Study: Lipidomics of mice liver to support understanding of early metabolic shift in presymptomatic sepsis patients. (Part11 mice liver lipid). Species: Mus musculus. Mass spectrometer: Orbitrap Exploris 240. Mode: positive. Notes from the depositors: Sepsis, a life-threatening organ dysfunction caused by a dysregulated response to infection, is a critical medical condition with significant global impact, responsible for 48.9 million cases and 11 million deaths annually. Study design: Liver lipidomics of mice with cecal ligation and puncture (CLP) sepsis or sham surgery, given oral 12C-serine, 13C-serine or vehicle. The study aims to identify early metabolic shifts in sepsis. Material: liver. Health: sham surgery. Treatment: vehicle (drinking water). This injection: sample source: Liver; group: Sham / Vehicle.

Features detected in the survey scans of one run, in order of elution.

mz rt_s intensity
966.263 885 2.0e6
997.310 885 9.2e5
996.309 885 9.1e5
1064.427 885 3.9e5
1473.339 886 1.1e6
846.292 886 7.7e5
663.533 886 3.8e6
607.566 886 2.3e6
1272.129 886 2.1e6
684.650 886 1.0e6
670.635 886 9.2e5
715.545 886 6.6e5
341.305 886 3.7e5
625.577 886 3.7e5
1308.382 887 7.1e5
1488.256 887 3.6e5
1210.291 890 2.8e6
1234.322 890 3.8e5
836.620 890 3.3e5
1368.183 890 2.2e6
1425.246 890 1.7e6
1304.430 890 1.6e6
1424.246 890 1.1e6
1159.182 890 9.9e5
1285.321 890 8.3e5
1249.236 890 7.4e5
1303.421 890 7.1e5
1284.325 890 6.3e5
992.759 890 4.1e5
1250.358 890 4.0e5
1487.264 890 3.9e5
202.078 891 3.7e6
1325.322 891 3.5e6
1290.420 891 2.8e6
1161.182 891 1.2e6
1263.586 891 1.1e6
1263.199 891 9.8e5
1263.548 891 8.6e5
203.086 891 8.6e5
1289.409 891 6.3e5
1186.309 891 5.2e5
1297.282 891 5.0e5
997.309 891 4.5e5
1329.319 891 4.5e5
1428.350 891 4.5e5
299.062 891 4.4e5
1185.307 891 4.2e5
1308.307 891 4.1e5
1312.303 891 3.3e5
1458.232 891 4.4e6
998.308 891 5.0e5
268.978 891 3.7e5
908.791 891 3.5e5
774.568 891 3.5e5
759.565 891 3.1e5
1456.438 891 3.0e5
1204.346 892 5.0e5
359.028 892 4.7e5
684.614 892 3.5e5
1486.259 892 3.0e5
1278.332 893 2.2e6
1036.341 893 7.8e5
1334.394 893 7.5e5
916.254 893 4.0e5
1482.383 893 4.0e5
355.070 893 3.6e5
650.645 894 3.4e6
672.627 894 3.0e6
632.634 894 9.4e5
723.734 894 8.4e5
1406.474 894 3.9e5
688.601 894 3.9e5
1158.363 895 4.0e5
918.301 895 3.4e5
919.299 895 3.4e5
964.338 895 2.8e6
744.654 896 1.9e6
732.617 896 1.1e6
800.716 896 4.7e5
788.677 896 4.3e5
753.545 896 4.3e5
786.701 896 3.8e5
1364.279 897 2.5e6
758.669 897 2.3e6
738.550 897 1.1e6
1336.248 897 3.2e5
1146.326 897 1.7e6
812.655 898 2.3e6
833.584 898 1.3e6
818.614 898 8.6e5
1338.302 898 3.9e5
854.702 898 3.7e5
1398.266 899 2.4e6
1339.302 899 5.4e5
1274.429 899 5.5e5
1382.398 900 4.5e5
736.645 900 4.5e5
1405.261 902 3.3e5
1040.282 903 1.3e6
953.263 903 6.7e5
1138.443 903 4.2e5
1298.346 903 8.5e5
1454.329 903 7.1e5
1296.350 903 6.7e5
804.737 904 1.3e6
1378.447 904 9.2e5
1337.202 904 6.5e5
1337.243 904 5.4e5
1336.201 904 4.7e5
1261.327 904 3.5e5
1377.442 904 3.3e5
854.702 905 3.9e6
795.629 905 3.4e6
1364.436 905 1.4e6
804.236 905 6.7e5
1337.624 905 5.3e5
299.062 905 4.0e5
203.086 905 4.0e5
359.029 905 3.4e5
355.070 905 3.0e5
1339.308 905 1.6e6
1297.347 905 8.2e5
838.672 905 6.8e5
920.312 905 4.9e5
1253.247 906 6.3e5
1305.313 906 4.4e5
1394.374 906 3.7e5
1278.362 906 3.2e5
1353.347 907 1.6e6
1352.345 907 1.1e6
1409.415 907 5.1e5
1408.413 907 3.4e5
1492.314 907 3.1e5
269.226 908 1.0e6
1248.250 909 1.8e6
1489.319 909 5.2e5
1054.297 910 4.1e6
1440.990 910 6.0e5
1110.360 910 5.5e5
1038.357 912 1.6e6
990.773 912 1.6e6
990.273 912 7.6e5
994.262 912 3.3e5
1292.385 913 3.7e6
1467.006 913 3.3e6
1471.961 913 1.0e6
1348.448 913 3.4e5
1493.940 913 3.3e5
675.590 913 3.2e5
1449.980 913 4.5e5
841.246 915 3.5e6
1356.310 915 4.9e5
1438.456 917 1.1e6
1452.464 917 8.3e5
1412.660 917 4.0e5
1189.284 917 4.0e5
1411.202 917 3.8e5
1411.254 917 3.8e5
1451.457 917 3.4e5
1491.316 917 5.1e5
1212.464 917 4.7e5
1488.320 917 3.4e5
1114.299 919 5.9e5
712.645 919 3.5e5
1427.371 920 8.1e5
1426.369 920 5.7e5
1027.783 921 1.5e6
1027.283 921 6.7e5
942.754 922 4.5e5
963.684 922 3.3e5
992.775 924 3.6e5
1366.404 925 2.0e6
1184.377 925 4.4e5
1423.467 925 3.7e5
1128.316 925 2.6e6
1473.976 926 4.5e5
1469.022 927 1.2e6
1113.376 927 9.1e5
1112.375 927 7.6e5
1488.341 928 3.8e5
1064.793 929 1.6e6
1064.292 929 6.4e5
1230.420 931 2.9e6
1287.484 931 4.9e5
1286.483 931 3.3e5
968.771 933 3.2e5
1189.318 933 3.2e5
873.694 934 5.0e5
892.740 934 3.4e5
868.739 935 9.3e5
889.669 935 3.9e5
1440.422 936 9.3e5
923.710 936 7.5e5
939.684 936 6.9e5
974.816 936 3.0e5
894.755 937 1.3e6
899.710 937 7.9e5
915.685 937 5.6e5
1101.302 938 5.2e5
944.770 939 1.7e6
1202.335 939 1.6e6
949.726 939 1.0e6
965.700 939 9.3e5
1259.399 939 4.3e5
1000.833 939 3.5e5
1258.398 939 3.0e5
1187.395 940 5.0e5
1186.394 940 4.1e5
880.717 941 3.2e5
740.677 942 3.2e5
1304.439 943 2.3e6
1361.502 943 4.3e5
792.707 945 3.0e5
1138.811 945 9.1e5
818.723 946 5.7e5
1138.311 946 3.7e5
823.679 947 3.8e5
849.694 949 9.7e5
865.669 949 6.1e5
825.761 949 4.4e5
844.739 949 1.7e6
900.800 949 5.7e5
970.785 949 3.3e5
944.770 950 3.2e5
891.684 951 1.8e6
870.755 951 4.5e6
875.710 951 2.6e6
1276.353 951 1.4e6
926.816 951 1.3e6
912.801 951 8.1e5
1334.414 951 4.0e5
901.725 953 2.9e6
917.700 953 1.9e6
938.817 953 9.5e5
924.800 953 9.3e5
1175.318 953 3.2e5
728.659 954 2.4e6
742.674 954 2.3e6
952.832 954 1.7e6
683.601 954 1.3e6
726.643 954 4.0e5
941.700 955 2.4e6
1379.459 955 1.8e6
1378.458 955 1.3e6
1434.521 955 3.2e5
946.786 955 4.1e6
925.725 955 2.9e6
976.832 955 1.9e6
721.553 955 1.4e6
1002.848 955 1.2e6
962.817 955 9.4e5
974.817 955 7.1e5
988.832 955 6.5e5
951.742 956 2.0e6
967.715 956 1.8e6
862.770 959 1.0e6
862.269 959 5.3e5
858.755 959 3.1e5
1212.830 960 5.1e5
1350.372 962 8.9e5
1408.435 963 3.7e5
922.786 963 2.6e6
896.770 963 2.4e6
901.725 963 1.6e6
927.741 963 1.4e6
943.715 963 1.1e6
917.700 963 1.0e6
952.832 963 1.0e6
978.848 963 8.6e5
950.814 963 5.6e5
964.833 963 4.8e5
938.817 963 4.5e5
794.723 963 3.6e5
768.708 965 4.2e5
820.739 965 1.3e6
1452.476 965 7.5e5
825.695 966 7.1e5
876.798 966 6.2e5
841.669 966 4.1e5
851.710 967 4.1e6
867.684 967 2.3e6
900.279 967 2.2e6
888.802 967 1.3e6
899.279 967 1.1e6
1249.840 967 4.0e5
914.817 969 3.7e6
919.715 970 3.7e6
940.833 970 2.5e6
926.816 970 2.2e6
714.618 971 3.4e5
735.548 971 3.0e5
922.785 972 2.7e6
927.741 972 1.5e6
948.801 972 1.5e6
943.715 972 1.3e6
978.848 972 1.2e6
950.813 972 1.0e6
953.757 972 8.0e5
969.731 972 7.0e5
964.833 972 5.6e5
1004.864 972 5.4e5
952.830 972 5.3e5
976.831 972 4.1e5
924.800 973 1.9e6
929.755 973 1.0e6
721.579 973 4.2e5
966.846 973 3.7e5
1424.391 973 7.6e5
782.723 973 4.2e5
1100.312 975 3.8e6
936.789 975 2.2e6
936.288 975 1.1e6
865.726 975 4.1e5
860.770 976 6.1e5
886.786 977 4.5e5
891.742 977 3.0e5
955.772 978 3.0e5
954.847 979 5.0e5
898.786 980 1.2e6
903.741 980 8.2e5
919.716 980 5.6e5
834.754 981 3.9e6
885.861 981 2.8e6
1137.321 981 2.4e6
850.728 981 1.6e6
871.845 981 1.3e6
828.791 981 3.8e5
857.830 982 9.6e5
973.798 983 1.8e6
973.298 983 8.9e5
827.710 983 6.5e5
843.683 983 3.2e5
869.699 983 1.4e6
822.754 983 1.3e6
796.739 983 9.9e5
852.801 983 5.2e5
801.694 983 4.7e5
853.726 984 3.1e6
890.817 984 1.4e6
878.813 984 7.7e5
904.831 985 3.5e6
921.731 985 3.3e6
928.832 985 2.7e6
942.848 985 2.6e6
202.078 985 1.2e6
915.813 985 4.6e5
964.717 985 3.0e5
926.817 987 1.3e6
982.880 987 5.2e5
947.742 987 4.5e5
1174.331 988 1.5e6
931.773 988 5.9e5
1010.808 990 1.2e6
1010.307 990 6.0e5
810.755 991 5.3e5
815.710 991 3.2e5
862.786 993 3.1e5
1211.841 994 2.3e6
1211.340 994 9.2e5
888.802 994 3.4e5
1047.317 997 4.8e5
1248.850 999 1.6e6
1248.350 999 5.9e5
881.757 1001 4.5e6
932.864 1001 4.5e6
850.786 1001 2.5e6
897.731 1001 2.2e6
906.847 1001 1.6e6
918.848 1001 1.6e6
923.746 1001 1.5e6
855.741 1001 1.3e6
824.770 1001 1.2e6
880.832 1001 8.4e5
829.725 1001 7.0e5
871.715 1001 6.6e5
892.832 1001 5.5e5
866.818 1001 3.2e5
845.699 1001 3.1e5
907.773 1001 2.7e6
958.880 1001 2.5e6
930.847 1001 1.1e6
944.864 1001 1.1e6
928.832 1002 1.1e6
933.789 1002 5.4e5
984.895 1002 4.6e5
949.761 1002 3.4e5
1285.360 1005 4.4e5
838.786 1009 3.0e5
1322.869 1010 7.3e5
1338.278 1011 7.2e5
369.352 1012 3.2e5
1359.878 1015 4.7e5
904.833 1017 6.5e5
878.817 1017 5.4e5
909.788 1017 4.3e5
960.896 1017 3.6e5
930.848 1017 3.5e5
852.802 1017 6.6e5
857.757 1017 4.6e5
908.864 1017 3.8e5
